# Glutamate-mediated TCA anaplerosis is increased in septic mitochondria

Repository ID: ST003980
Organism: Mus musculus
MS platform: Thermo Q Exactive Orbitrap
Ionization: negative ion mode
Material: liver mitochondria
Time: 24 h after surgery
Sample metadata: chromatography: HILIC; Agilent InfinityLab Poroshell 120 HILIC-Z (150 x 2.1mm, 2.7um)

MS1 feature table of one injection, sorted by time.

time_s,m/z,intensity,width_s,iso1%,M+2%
1809,353.282,2.0e5,17,-,-
1810,271.229,1.1e6,6,19,-
1810,397.228,2.9e6,5,18,4
1810,283.229,5.5e5,9,21,-
1811,159.103,5.0e6,185,-,-
1811,269.207,1.8e6,6,14,5
1811,343.229,8.5e5,6,24,-
1811,371.293,3.8e5,7,-,-
1811,332.272,3.1e5,59,-,-
1811,444.407,2.1e5,31,-,-
1811,362.246,2.0e5,25,-,-
1811,184.135,1.9e5,6,-,-
1811,369.277,7.3e5,6,25,-
1811,360.222,5.6e5,5,23,-
1811,394.264,2.1e5,17,-,-
1812,247.171,6.9e5,6,16,-
1812,401.292,3.9e5,10,-,-
1812,972.364,2.4e5,5,50,-
1813,402.277,3.0e5,6,-,-
1813,391.263,2.3e6,14,22,34
1813,317.213,4.7e5,9,26,-
1813,611.527,2.6e5,11,-,-
1814,478.295,3.0e6,75,25,-
1814,313.239,7.8e5,6,22,-
1814,250.182,5.8e5,5,16,-
1815,579.464,3.4e5,5,42,-
1816,441.254,1.1e6,6,20,-
1816,305.174,6.0e5,5,18,-
1816,401.232,3.2e5,5,-,-
1816,429.371,2.2e5,6,-,-
1816,481.403,2.1e5,8,36,-
1816,948.365,2.0e5,5,-,-
1817,301.218,3.6e5,7,-,-
1817,293.213,1.6e6,6,21,-
1817,337.287,7.0e5,6,21,-
1817,465.335,2.1e5,6,-,-
1818,415.355,3.0e6,8,26,3
1818,595.290,2.4e6,5,28,6
1818,399.324,3.5e5,17,-,-
1818,389.077,2.0e5,9,-,-
1818,339.327,3.7e5,78,-,-
1819,421.228,1.1e6,5,26,-
1819,291.201,3.8e5,8,-,-
1819,281.107,2.7e5,8,-,-
1820,485.280,6.6e5,5,26,-
1820,643.289,4.8e5,5,41,-
1820,701.292,4.6e5,5,36,-
1820,526.460,3.8e5,17,34,-
1820,341.128,3.2e5,7,22,-
1820,271.229,1.3e6,5,-,-
1821,493.402,2.6e5,6,24,-
1821,384.222,5.3e5,5,23,-
1822,413.376,2.5e6,6,24,-
1822,338.271,5.5e5,6,20,-
1822,457.377,3.8e5,5,22,-
1822,272.232,2.2e5,6,-,-
1822,211.171,2.1e5,8,-,-
1822,359.256,2.0e5,8,-,-
1822,397.356,3.6e5,6,28,-
1822,315.255,2.8e5,12,-,-
1822,246.151,2.3e5,6,-,-
1822,263.213,2.1e5,7,-,-
1823,568.270,2.5e6,6,31,6
1823,544.269,2.4e6,5,29,5
1823,428.351,2.7e5,9,-,-
1823,529.306,2.7e5,5,-,-
1823,373.046,2.1e5,5,-,-
1824,282.253,4.6e6,3,-,-
1824,257.213,5.1e5,10,15,-
1824,247.171,4.9e5,5,18,-
1824,325.177,2.1e5,5,-,-
1824,199.171,2.7e6,2,-,-
1824,312.219,3.2e5,6,-,-
1825,370.345,5.7e5,9,29,-
1825,496.413,3.5e5,6,30,-
1825,430.366,6.8e5,8,24,-
1825,425.376,4.5e5,7,26,-
1825,425.307,2.7e5,22,33,-
1827,429.335,3.1e5,6,29,-
1827,125.097,1.4e6,12,9,-
1827,281.174,8.5e5,5,15,-
1827,337.185,6.8e5,22,-,-
1827,203.129,4.4e5,14,-,-
1827,323.200,2.7e5,13,-,-
1827,441.314,2.5e5,8,-,-
1828,555.274,4.2e6,5,30,6
1828,531.274,1.1e6,5,33,-
1828,637.542,7.0e5,14,-,-
1828,455.423,5.9e5,18,29,-
1828,504.311,2.6e5,78,-,-
1828,362.255,2.6e6,6,20,-
1828,473.397,4.9e5,15,37,-
1829,325.173,5.6e5,7,-,-
1829,391.273,4.7e5,7,29,-
1829,497.296,2.9e5,5,42,-
1829,207.165,2.1e5,7,-,-
1829,584.491,3.5e5,10,-,-
1830,213.187,7.5e5,10,16,-
1830,338.211,2.2e5,6,-,-
1830,681.477,2.0e5,5,-,-
1831,297.244,2.1e6,18,20,-
1831,165.041,1.4e6,5,-,-
1831,455.266,5.4e5,5,30,-
1831,589.390,4.6e5,4,38,-
1831,371.292,4.1e5,6,25,-
1831,130.944,3.2e5,68,-,-
1831,116.929,3.2e5,46,-,-
1831,99.926,2.6e5,60,-,-
1831,562.372,2.3e5,4,-,-
1831,619.290,1.8e6,6,-,-
1831,386.238,1.3e6,5,23,-
1831,407.188,1.1e6,6,21,-
1831,149.010,6.2e5,5,-,-
1831,183.012,5.7e5,5,-,-
1831,321.221,4.7e5,5,-,-
1831,657.459,4.5e5,7,-,-
1831,479.266,4.4e5,5,-,-
1831,112.972,3.3e5,51,-,-
1831,595.290,3.2e5,5,27,-
1831,651.376,3.2e5,5,35,-
1831,81.298,2.5e5,6,-,-
1831,166.041,1.9e5,4,-,-
1832,281.241,1.2e6,5,-,-
1832,346.251,8.7e5,6,21,-
1832,503.266,5.7e5,5,32,-
1832,408.223,5.2e5,5,22,-
1832,281.237,4.0e5,13,-,-
1832,629.422,1.9e5,11,-,-
1832,265.182,3.2e5,7,-,-
1833,434.238,1.6e6,5,25,6
1833,433.333,2.3e5,7,-,-
1833,410.238,4.7e5,5,40,-
1833,397.356,4.5e5,6,23,19
1833,338.271,4.4e5,8,24,-
1833,449.353,2.9e5,12,-,-
1833,457.377,2.7e5,5,-,-
1834,413.376,3.4e6,6,24,-
1834,271.229,2.1e6,6,15,-
1834,282.244,3.0e5,6,-,-
1834,409.344,2.8e5,11,-,-
1834,638.545,2.7e5,13,-,-
1834,343.286,2.0e5,7,-,-
1835,353.175,2.1e6,6,22,11
1835,317.213,3.3e5,6,-,-
1835,453.287,3.8e5,4,45,-
1835,514.379,2.6e5,6,-,-
1836,478.403,2.8e5,6,42,-
1836,861.546,2.3e5,82,-,-
1836,541.398,2.0e5,6,-,-
1836,283.256,4.5e6,15,7,-
1836,281.257,1.5e6,16,20,-
1836,885.545,1.1e6,99,62,17
1836,747.517,3.8e5,88,39,-
1836,538.424,3.3e5,6,35,-
1836,335.258,3.1e5,16,-,-
1836,695.631,2.8e5,7,54,-
1836,341.270,2.4e5,11,-,-
1836,571.290,2.2e5,14,-,-
1837,281.241,2.0e6,7,-,-
1837,237.187,1.5e6,6,17,-
1837,321.244,6.1e5,11,20,-
1837,555.274,5.5e5,6,37,-
1837,100.934,3.6e5,51,-,-
1837,317.226,2.9e5,10,-,-
1837,1038.800,2.2e5,18,-,-
1837,367.245,3.7e5,46,-,-
1837,776.579,3.2e5,17,34,-
1837,685.563,2.8e5,17,-,-
1837,440.376,2.0e5,10,-,-
1838,563.506,4.4e6,10,41,9
1838,87.045,4.1e6,141,-,-
1838,585.487,1.1e6,12,48,-
1838,566.480,7.5e5,6,41,-
1838,443.387,2.9e5,8,30,-
1838,349.237,2.8e5,17,-,-
1838,279.880,1.9e5,11,-,-
1839,613.524,2.1e6,16,-,-
1839,344.245,1.8e6,7,21,-
1839,284.224,1.5e6,7,18,-
1839,507.274,1.3e6,5,25,-
1839,727.609,7.7e5,16,-,-
1839,70.314,5.0e5,14,-,-
1839,282.244,4.1e5,10,-,-
1839,802.595,3.3e5,14,-,-
1839,628.543,3.9e5,14,-,-
1839,800.579,2.9e5,20,-,-
1839,196.171,2.1e5,7,-,-
1840,272.224,1.3e6,5,14,-
1840,366.227,2.1e5,16,-,-
1840,354.227,1.9e5,5,-,-
1840,281.242,2.2e6,13,15,-
1840,281.243,1.7e6,10,20,-
1840,282.245,3.9e5,8,-,-
1840,168.176,3.0e5,5,-,-
1841,621.305,8.3e5,6,34,-
1841,627.540,7.5e5,17,-,-
1841,445.256,5.6e5,18,-,-
1841,429.335,3.3e5,7,19,-
1841,337.312,1.7e6,39,23,-
1841,614.527,7.8e5,17,-,-
